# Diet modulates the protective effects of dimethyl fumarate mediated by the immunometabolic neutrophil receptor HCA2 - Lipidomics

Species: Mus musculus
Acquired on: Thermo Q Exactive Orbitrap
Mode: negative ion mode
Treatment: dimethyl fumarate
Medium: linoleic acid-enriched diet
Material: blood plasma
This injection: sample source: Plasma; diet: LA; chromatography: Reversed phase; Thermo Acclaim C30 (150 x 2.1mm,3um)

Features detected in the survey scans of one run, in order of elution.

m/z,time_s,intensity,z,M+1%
780.593,746,6.4e5,1,52
726.546,746,6.2e5,1,45
908.602,746,5.1e5,1,65
834.569,746,4.6e5,1,58
1018.603,746,2.7e5,1,55
886.522,746,2.4e5,-,-
1656.219,750,7.4e5,1,114
1522.901,750,5.5e5,1,74
822.604,750,5.0e5,1,55
1562.151,750,4.7e5,-,-
873.597,750,4.2e5,1,53
764.526,750,4.1e5,-,-
1549.381,750,4.1e5,-,-
293.176,750,4.1e5,-,-
810.567,750,4.0e5,1,45
1652.225,750,4.0e5,1,95
982.691,750,3.9e5,1,65
2281.494,750,3.6e5,-,-
1724.206,750,3.4e5,1,98
1570.056,750,2.2e5,-,-
1762.222,750,1.9e5,1,108
1792.195,750,1.9e5,1,97
1720.207,750,1.7e5,1,101
1203.748,750,1.4e5,-,-
1682.237,750,1.4e5,1,78
871.669,750,1.2e5,-,-
1831.207,750,1.2e5,-,-
1861.177,750,9.7e4,-,-
1887.193,753,9.6e5,1,74
1574.554,753,8.3e5,2,163
1887.695,753,8.1e5,-,-
1804.190,753,7.9e5,1,91
343.995,753,6.9e5,-,-
1922.188,753,5.4e5,-,-
846.580,753,5.3e5,1,61
1921.687,753,5.1e5,-,-
900.636,753,4.8e5,1,61
2360.477,753,4.5e5,1,165
780.557,753,4.3e5,-,-
1608.545,753,4.3e5,2,160
1694.233,753,4.2e5,1,136
2480.810,753,4.0e5,1,84
1514.882,753,3.9e5,2,186
1016.552,753,3.7e5,1,53
1616.865,753,3.4e5,1,93
1955.183,753,3.3e5,2,138
938.612,753,3.1e5,1,66
2549.806,753,2.9e5,1,56
1642.540,753,2.4e5,2,154
877.582,753,2.0e5,-,-
370.224,753,1.9e5,-,-
2616.794,753,1.9e5,-,-
2428.452,753,1.6e5,1,174
370.475,753,1.6e5,-,-
1534.806,753,1.5e5,-,-
1916.181,753,1.4e5,-,-
1236.740,753,1.4e5,2,173
1563.555,753,1.3e5,-,-
1883.132,753,1.3e5,-,-
1562.897,753,1.1e5,-,-
315.042,753,1.0e5,-,-
1007.601,753,1.0e5,-,-
1002.539,757,8.7e5,1,54
1465.897,757,3.8e5,-,-
1872.175,757,3.8e5,1,90
994.593,757,3.3e5,-,-
810.604,757,3.3e5,1,54
1941.166,757,1.7e5,-,-
914.565,757,1.7e5,-,-
325.185,757,1.0e5,-,-
1641.256,761,6.3e5,-,-
361.164,761,4.6e5,1,26
1709.239,761,3.0e5,-,-
703.549,761,1.8e5,-,-
906.623,764,3.8e5,1,76
2268.484,764,3.4e5,1,94
1780.188,764,2.7e5,1,108
2266.483,764,2.6e5,-,-
1156.746,764,1.6e5,-,-
1467.890,764,1.5e5,-,-
1277.809,766,8.1e5,1,78
564.537,766,6.3e5,-,-
1712.199,766,4.2e5,1,105
1632.954,766,3.1e5,-,-
1685.238,766,2.5e5,-,-
872.625,766,2.3e5,-,-
1727.206,766,1.6e5,-,-
1143.743,770,9.8e5,2,106
1617.254,770,8.1e5,1,92
1591.237,770,7.8e5,1,75
1663.191,770,5.4e5,-,-
702.546,770,4.4e5,-,-
1572.037,770,3.4e5,-,-
1659.226,770,2.3e5,-,-
756.593,770,1.5e5,-,-
2543.786,773,8.1e5,1,122
799.603,773,5.4e5,-,-
2381.793,773,5.1e5,1,115
1716.221,773,3.8e5,-,-
778.578,773,3.8e5,1,41
2501.810,773,3.0e5,1,104
756.555,773,2.2e5,-,-
1632.219,773,1.4e5,-,-
849.594,777,9.3e5,1,46
773.533,777,9.1e5,1,55
914.613,777,6.7e5,1,60
894.619,777,6.5e5,1,43
1634.232,777,6.1e5,1,124
1540.169,777,6.1e5,1,112
1610.186,777,4.5e5,1,104
267.652,777,4.5e5,-,-
834.697,777,3.9e5,-,-
267.764,777,3.1e5,-,-
267.541,777,3.1e5,3,65
1665.246,777,3.0e5,-,-
1131.600,777,2.8e5,1,66
2553.740,777,2.8e5,1,175
1751.182,777,2.7e5,-,-
1702.217,777,2.7e5,1,141
962.568,777,2.4e5,1,74
874.620,777,2.4e5,-,-
405.307,777,2.2e5,-,-
794.570,777,2.2e5,-,-
281.248,777,2.1e5,-,-
946.590,777,1.4e5,-,-
275.317,777,1.0e5,-,-
275.094,777,7.6e4,-,-
1766.145,780,9.4e5,1,109
992.551,780,8.5e5,1,65
1556.165,780,4.4e5,1,70
1637.202,780,3.6e5,1,99
772.659,780,3.1e5,-,-
1660.236,780,2.6e5,-,-
834.250,780,2.5e5,-,-
1486.900,780,2.2e5,-,-
2398.785,780,2.0e5,-,-
772.646,780,1.8e5,-,-
976.543,780,1.7e5,-,-
1019.539,780,1.2e5,-,-
2494.791,780,1.2e5,-,-
1711.254,783,1.0e6,1,101
971.665,783,8.9e5,1,69
1834.128,783,4.8e5,1,93
2498.842,783,4.2e5,1,141
1237.817,783,2.9e5,-,-
836.582,783,2.7e5,1,56
840.574,783,2.0e5,-,-
1678.170,783,2.0e5,1,105
2492.791,783,1.6e5,-,-
1750.169,783,1.5e5,-,-
2621.739,783,1.3e5,1,209
1779.247,786,4.2e5,1,88
890.568,786,3.6e5,1,33
2611.767,786,3.4e5,1,154
2567.844,786,3.3e5,1,78
810.566,786,2.6e5,1,47
1001.591,786,1.9e5,-,-
1080.786,786,1.6e5,-,-
1847.231,786,1.6e5,-,-
1705.195,786,1.5e5,-,-
1046.525,789,8.8e5,1,50
1824.175,789,8.2e5,1,105
908.639,789,5.9e5,1,58
991.635,789,4.1e5,1,51
1902.114,789,2.6e5,1,94
2680.762,789,2.5e5,1,85
982.598,789,2.0e5,1,64
1124.472,789,1.7e5,-,-
2635.830,789,1.5e5,1,80
1059.623,789,1.3e5,-,-
1030.556,789,1.2e5,-,-
1774.174,789,1.1e5,-,-
1841.171,789,9.8e4,-,-
892.641,789,9.2e4,-,-
1839.197,789,8.7e4,-,-
881.611,789,8.2e4,-,-
1104.559,793,7.6e5,1,49
1114.513,793,5.0e5,1,63
1892.164,793,4.3e5,1,95
1182.500,793,2.6e5,1,54
1960.151,793,2.0e5,1,85
958.558,793,1.8e5,-,-
1971.109,793,1.6e5,-,-
1615.254,793,1.6e5,-,-
1050.586,793,1.5e5,-,-
1026.544,793,1.4e5,1,54
985.574,793,1.3e5,-,-
1250.488,793,1.2e5,-,-
1128.530,793,1.1e5,-,-
1260.441,793,1.1e5,-,-
2029.142,793,9.5e4,-,-
2571.808,793,8.8e4,-,-
1886.157,793,5.7e4,-,-
1714.218,796,4.9e5,1,95
361.164,796,4.4e5,1,19
860.584,796,3.9e5,1,62
1782.206,796,3.7e5,1,101
1172.547,796,3.2e5,1,53
1211.802,796,2.9e5,1,82
718.541,796,2.2e5,-,-
